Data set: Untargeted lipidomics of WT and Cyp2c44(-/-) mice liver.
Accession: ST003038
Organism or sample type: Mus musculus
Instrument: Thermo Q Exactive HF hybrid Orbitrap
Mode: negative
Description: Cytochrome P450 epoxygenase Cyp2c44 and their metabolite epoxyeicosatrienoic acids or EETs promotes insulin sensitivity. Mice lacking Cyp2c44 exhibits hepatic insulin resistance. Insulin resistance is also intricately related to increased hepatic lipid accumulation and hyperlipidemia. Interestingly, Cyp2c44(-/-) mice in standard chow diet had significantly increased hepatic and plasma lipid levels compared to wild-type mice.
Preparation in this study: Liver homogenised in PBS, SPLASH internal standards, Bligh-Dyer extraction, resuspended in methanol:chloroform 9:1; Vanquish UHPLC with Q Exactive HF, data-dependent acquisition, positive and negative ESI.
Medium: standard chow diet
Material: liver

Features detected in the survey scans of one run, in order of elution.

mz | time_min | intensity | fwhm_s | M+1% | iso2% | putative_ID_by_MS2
638.367 | 5.43 | 1.7e6 | 9 | 32 | 8 |
566.346 | 5.45 | 7.1e7 | 6 | 30 | 6 |
295.228 | 5.45 | 4.6e6 | 6 | 20 | - | FA 18:2;O, C18H32O3 [M-H]-
536.300 | 5.47 | 4.8e6 | 7 | 30 | 5 |
369.302 | 5.47 | 2.3e6 | 5 | 26 | - | C22H41O4-
624.352 | 5.49 | 2.3e6 | 7 | 33 | - |
485.337 | 5.53 | 5.7e6 | 6 | 25 | - |
411.349 | 5.54 | 1.8e6 | 6 | 30 | - |
478.294 | 5.56 | 1.6e8 | 6 | 26 | 5 |
957.596 | 5.56 | 7.3e6 | 5 | 50 | 16 |
325.218 | 5.60 | 2.2e6 | 5 | 23 | - |
409.333 | 5.62 | 3.3e6 | 6 | 27 | - | C25H45O4-
562.315 | 5.62 | 1.6e6 | 7 | 28 | - |
592.362 | 5.64 | 4.5e6 | 5 | 34 | - | LPC 20:2, C28H54NO7P [M+HCOO]-
664.384 | 5.66 | 1.7e6 | 8 | 36 | - | C32H59NO11P-
554.347 | 5.68 | 9.6e6 | 5 | 30 | - |
301.218 | 5.74 | 1.1e8 | 4 | 22 | 2 | C20H29O2-
603.442 | 5.74 | 1.7e7 | 4 | 44 | 11 | C40H59O4-
526.352 | 5.74 | 5.5e6 | 4 | 27 | 5 | C25H53NO8P-
401.143 | 5.74 | 3.9e6 | 5 | 30 | - |
467.375 | 5.74 | 2.3e6 | 8 | 32 | - |
383.318 | 5.74 | 1.8e6 | 5 | 25 | - | C23H43O4-
337.195 | 5.74 | 1.8e6 | 5 | 22 | - |
347.223 | 5.74 | 1.6e6 | 4 | - | - | C21H31O4-
453.359 | 5.74 | 1.5e6 | 7 | 27 | - |
525.417 | 5.74 | 1.4e6 | 7 | 34 | - |
271.228 | 5.76 | 1.5e7 | 4 | 17 | - | C16H31O3-
504.310 | 5.76 | 5.4e6 | 6 | 28 | - | LPE 20:2, C25H48NO7P [M-H]-
356.281 | 5.76 | 1.6e6 | 4 | - | - |
410.274 | 5.78 | 4.9e6 | 5 | 27 | - |
436.284 | 5.80 | 3.4e6 | 5 | 29 | - |
389.247 | 5.80 | 2.1e6 | 5 | - | - |
466.294 | 5.80 | 2.1e6 | 8 | 25 | - | LPE 17:0, C22H46NO7P [M-H]-
554.346 | 5.82 | 2.1e7 | 6 | 30 | 6 |
599.321 | 5.84 | 2.9e7 | 6 | 31 | 7 |
524.300 | 5.86 | 6.9e6 | 6 | 28 | 5 | LPS 18:0, C24H48NO9P [M-H]-
339.234 | 5.88 | 5.8e6 | 5 | 25 | - | C23H31O2-
552.368 | 5.88 | 2.7e6 | 5 | 34 | - |
312.255 | 5.88 | 2.3e6 | 5 | - | - | C18H35NO3 [M-H]-
474.302 | 5.89 | 8.7e6 | 5 | - | - |
467.375 | 5.89 | 7.7e6 | 6 | 31 | - | C28H51O5-
390.269 | 5.89 | 6.8e6 | 5 | - | - |
377.144 | 5.89 | 4.7e6 | 6 | 27 | - |
423.349 | 5.89 | 2.0e6 | 5 | 29 | - |
493.391 | 5.89 | 1.6e6 | 6 | 32 | - | C30H53O5-
438.300 | 5.89 | 1.5e6 | 6 | 31 | - |
277.218 | 5.91 | 1.2e7 | 6 | 19 | - |
697.358 | 5.91 | 2.9e6 | 6 | 35 | 10 |
399.276 | 5.91 | 2.8e6 | 6 | - | - | C22H39O6-
382.297 | 5.91 | 2.1e6 | 4 | - | - |
273.098 | 5.91 | 1.4e6 | 10 | 13 | - | C12H17O7-
389.247 | 5.93 | 1.5e6 | 5 | - | - |
466.295 | 5.95 | 1.3e7 | 6 | 25 | 4 |
297.244 | 5.97 | 2.0e7 | 8 | 21 | 2 |
534.321 | 5.99 | 2.4e6 | 5 | 29 | - |
618.395 | 6.01 | 3.9e6 | 5 | 38 | - |
362.156 | 6.01 | 3.0e6 | 5 | 19 | - |
338.271 | 6.01 | 1.7e6 | 5 | - | - |
271.228 | 6.03 | 1.8e6 | 7 | 16 | - | C16H31O3-
378.302 | 6.08 | 3.4e6 | 4 | 26 | - |
315.234 | 6.08 | 3.2e6 | 4 | - | - |
450.302 | 6.08 | 2.5e6 | 4 | 36 | - | C29H40NO3-
643.474 | 6.08 | 2.1e6 | 3 | - | - |
508.305 | 6.08 | 1.9e6 | 4 | 28 | - | C29H43NNaO5-
568.362 | 6.10 | 2.8e7 | 5 | 27 | 6 |
440.317 | 6.10 | 1.0e7 | 4 | 33 | - | C28H42NO3-
326.271 | 6.10 | 4.9e6 | 4 | - | - |
427.158 | 6.10 | 4.6e6 | 6 | 33 | - |
439.380 | 6.10 | 4.3e6 | 5 | - | - |
387.276 | 6.10 | 2.0e6 | 4 | - | - |
481.390 | 6.10 | 1.9e6 | 12 | 33 | - |
492.310 | 6.10 | 1.7e6 | 8 | - | - |
327.234 | 6.11 | 8.7e8 | 4 | 25 | 3 | C22H31O2-
655.473 | 6.11 | 2.1e8 | 4 | 49 | 13 | C44H63O4-
373.239 | 6.11 | 1.6e7 | 4 | 23 | 4 | C23H33O4-
283.243 | 6.11 | 9.5e6 | 4 | 24 | - |
850.597 | 6.11 | 4.0e6 | 4 | 57 | - |
395.221 | 6.11 | 3.5e6 | 6 | 26 | 8 | C23H32NaO4-
323.260 | 6.11 | 2.8e6 | 4 | - | - |
476.317 | 6.11 | 1.7e6 | 4 | - | - |
328.260 | 6.11 | 1.6e6 | 4 | - | - |
677.455 | 6.11 | 1.4e6 | 5 | 45 | - | C44H62NaO4-
231.932 | 6.13 | 1.7e6 | 9 | - | - |
409.263 | 6.13 | 1.6e6 | 4 | - | - |
426.302 | 6.15 | 9.2e6 | 4 | 34 | - |
366.302 | 6.15 | 2.2e6 | 4 | 19 | - | C22H40NO3-
297.244 | 6.17 | 1.8e7 | 5 | 20 | - | C18H33O3-
363.211 | 6.17 | 7.0e6 | 5 | 25 | 31 |
437.364 | 6.17 | 2.5e6 | 10 | 28 | - | C27H49O4-
449.364 | 6.19 | 1.7e6 | 5 | 29 | - | C28H49O4-
538.316 | 6.21 | 2.1e6 | 5 | - | - |
480.310 | 6.25 | 2.0e7 | 6 | 26 | 5 |
381.338 | 6.27 | 5.9e6 | 7 | 28 | - |
568.362 | 6.30 | 2.5e8 | 6 | 31 | 6 |
1091.727 | 6.30 | 1.4e7 | 4 | 61 | 20 |
439.380 | 6.30 | 9.2e6 | 8 | 30 | - | C27H51O4-
386.274 | 6.30 | 5.3e6 | 4 | 27 | - | C21H41NO3S [M-H]-
506.325 | 6.30 | 2.1e6 | 6 | 24 | - |
508.341 | 6.30 | 2.0e6 | 6 | 31 | - | C25H51NO7P-
636.349 | 6.30 | 1.5e6 | 8 | 32 | - |
253.217 | 6.32 | 4.3e6 | 9 | 17 | - |
826.598 | 6.32 | 2.5e6 | 4 | 46 | - |
303.234 | 6.34 | 3.3e8 | 4 | 22 | 3 |
607.473 | 6.34 | 6.3e7 | 4 | 44 | 12 | C40H63O4-
349.239 | 6.34 | 7.9e6 | 5 | 24 | - | C21H33O4-
465.395 | 6.34 | 1.9e6 | 5 | 30 | - | C29H53O4-
411.349 | 6.36 | 1.4e7 | 4 | 29 | - | C25H47O4-
594.378 | 6.36 | 8.1e6 | 4 | 32 | - | LPC 20:1, C28H56NO7P [M+HCOO]-
392.318 | 6.36 | 6.1e6 | 5 | - | - |
403.159 | 6.36 | 3.9e6 | 4 | 29 | - |
339.210 | 6.36 | 2.8e6 | 5 | - | - |
469.390 | 6.36 | 2.1e6 | 14 | 28 | - |
463.380 | 6.36 | 1.9e6 | 5 | 27 | - |
411.276 | 6.36 | 1.8e6 | 4 | - | - |
525.417 | 6.36 | 1.8e6 | 11 | 35 | - | C31H57O6-
455.375 | 6.36 | 1.4e6 | 10 | 28 | - |
453.396 | 6.38 | 8.9e6 | 4 | 32 | - |
351.255 | 6.38 | 4.2e6 | 4 | - | - |
495.406 | 6.38 | 3.6e6 | 8 | 34 | - |
564.331 | 6.38 | 2.9e6 | 5 | 26 | - | C27H51NO9P-
353.143 | 6.38 | 1.7e6 | 5 | - | - |
297.244 | 6.39 | 5.2e6 | 5 | 21 | - | C18H33O3-
329.249 | 6.41 | 8.8e7 | 4 | 25 | 3 | C22H33O2-
659.505 | 6.41 | 1.6e7 | 4 | 48 | - |
412.290 | 6.41 | 1.4e7 | 4 | 27 | 3 |
451.380 | 6.41 | 7.6e6 | 5 | 32 | - |
365.226 | 6.41 | 3.5e6 | 4 | - | - |
429.175 | 6.41 | 3.4e6 | 4 | - | - |
375.255 | 6.41 | 2.6e6 | 4 | 22 | - | C23H35O4-
465.299 | 6.41 | 2.1e6 | 4 | - | - |
480.310 | 6.43 | 2.8e8 | 7 | 26 | 5 |
961.627 | 6.43 | 1.5e7 | 4 | 51 | 16 | C46H95N2O14P2-
1442.945 | 6.43 | 1.6e6 | 4 | 80 | - |
391.263 | 6.45 | 4.1e6 | 4 | - | - |
772.478 | 6.45 | 3.1e6 | 4 | 45 | - |
662.440 | 6.45 | 2.2e6 | 6 | 37 | - |
469.318 | 6.47 | 1.7e6 | 7 | 26 | - |
313.239 | 6.48 | 9.4e7 | 4 | 20 | 2 | C18H33O4-
506.325 | 6.48 | 1.8e7 | 4 | 28 | - |
401.291 | 6.48 | 1.0e7 | 4 | 23 | - | C22H41O6-
395.354 | 6.48 | 7.1e6 | 5 | 31 | - |
255.233 | 6.48 | 4.6e6 | 7 | 16 | - |
437.291 | 6.48 | 4.5e6 | 9 | 28 | - |
635.526 | 6.48 | 3.1e6 | 4 | - | - |
578.347 | 6.48 | 1.7e6 | 7 | 34 | - | C28H53NO9P-
279.233 | 6.50 | 2.8e8 | 4 | 20 | 2 |
559.473 | 6.50 | 4.5e7 | 4 | 39 | 8 |
325.239 | 6.50 | 2.0e7 | 4 | 21 | - | C19H33O4-
609.511 | 6.50 | 3.4e6 | 4 | 41 | - | C37H69O6-
375.276 | 6.50 | 2.3e6 | 4 | - | - |
881.498 | 6.50 | 2.2e6 | 4 | 51 | - | C50H74O11P-
548.298 | 6.50 | 1.9e6 | 10 | 24 | - |
459.297 | 6.50 | 1.6e6 | 7 | - | - |
445.281 | 6.52 | 5.6e6 | 5 | 22 | - | C23H41O8-
379.159 | 6.52 | 5.5e6 | 5 | 28 | - |
399.276 | 6.52 | 2.8e6 | 6 | 26 | - | C22H39O6-
658.391 | 6.52 | 2.0e6 | 5 | 52 | 18 |
523.437 | 6.52 | 2.0e6 | 8 | 41 | - | C32H59O5-
400.254 | 6.52 | 1.8e6 | 3 | - | - |
231.932 | 6.52 | 1.7e6 | 8 | - | - |
826.489 | 6.52 | 1.6e6 | 6 | 56 | - |
443.302 | 6.52 | 1.6e6 | 5 | - | - |
437.364 | 6.52 | 1.6e6 | 5 | - | - |
273.098 | 6.52 | 1.6e6 | 18 | - | - | C12H17O7-
245.103 | 6.52 | 1.5e6 | 16 | - | - | C11H17O6-
463.291 | 6.52 | 1.5e6 | 5 | 28 | - |
553.448 | 6.52 | 1.4e6 | 22 | 38 | - | C33H61O6-
265.148 | 6.52 | 1.4e6 | 5 | - | - |
369.265 | 6.54 | 4.6e6 | 10 | 21 | - | C21H37O5-
339.255 | 6.54 | 3.8e6 | 7 | 20 | - | C20H35O4-
397.370 | 6.54 | 2.5e6 | 6 | 29 | - |
417.287 | 6.54 | 2.0e6 | 5 | 26 | - |
425.365 | 6.56 | 5.1e6 | 5 | 30 | - |
354.302 | 6.56 | 1.9e6 | 3 | - | - | C21H40NO3-
409.297 | 6.58 | 9.7e6 | 5 | 26 | - | C24H41O5-
582.378 | 6.60 | 3.6e6 | 6 | - | - | LPC 19:0, C27H56NO7P [M+HCOO]-
402.302 | 6.64 | 2.3e6 | 5 | - | - | C25H40NO3-
329.250 | 6.66 | 1.7e7 | 6 | 24 | - |
381.266 | 6.66 | 4.7e6 | 4 | 26 | - | C22H37O5-
365.226 | 6.66 | 3.2e6 | 3 | - | - |
685.521 | 6.66 | 3.1e6 | 3 | - | - |
355.265 | 6.67 | 1.9e7 | 5 | 25 | - |
481.300 | 6.67 | 5.3e6 | 4 | 30 | 9 |
391.242 | 6.67 | 4.2e6 | 4 | 27 | 33 |
711.538 | 6.67 | 2.4e6 | 4 | - | - | C48H71O4-
380.318 | 6.67 | 2.4e6 | 4 | - | - | C23H42NO3-
299.260 | 6.69 | 8.6e6 | 4 | 19 | - |
554.383 | 6.69 | 2.0e6 | 4 | 31 | - | C27H57NO8P-
582.378 | 6.71 | 1.3e7 | 4 | 30 | 6 | LPC 19:0, C27H56NO7P [M+HCOO]-
509.422 | 6.71 | 9.0e6 | 9 | 36 | - | C31H57O5-
428.318 | 6.71 | 7.5e6 | 4 | 31 | - |
494.326 | 6.71 | 6.9e6 | 4 | 27 | - | LPE 19:0, C24H50NO7P [M-H]-
383.281 | 6.71 | 2.9e6 | 4 | 23 | - |
483.334 | 6.71 | 2.7e6 | 4 | - | - |
405.175 | 6.71 | 2.5e6 | 6 | 27 | - |
848.531 | 6.71 | 2.2e6 | 4 | 47 | - |
479.411 | 6.71 | 1.7e6 | 9 | 33 | - | C30H55O4-
305.250 | 6.73 | 1.6e7 | 5 | 21 | - | C20H34O2 [M-H]-
464.315 | 6.73 | 5.3e6 | 5 | 28 | - | C23H47NO6P-
469.318 | 6.73 | 3.7e6 | 5 | 30 | - |
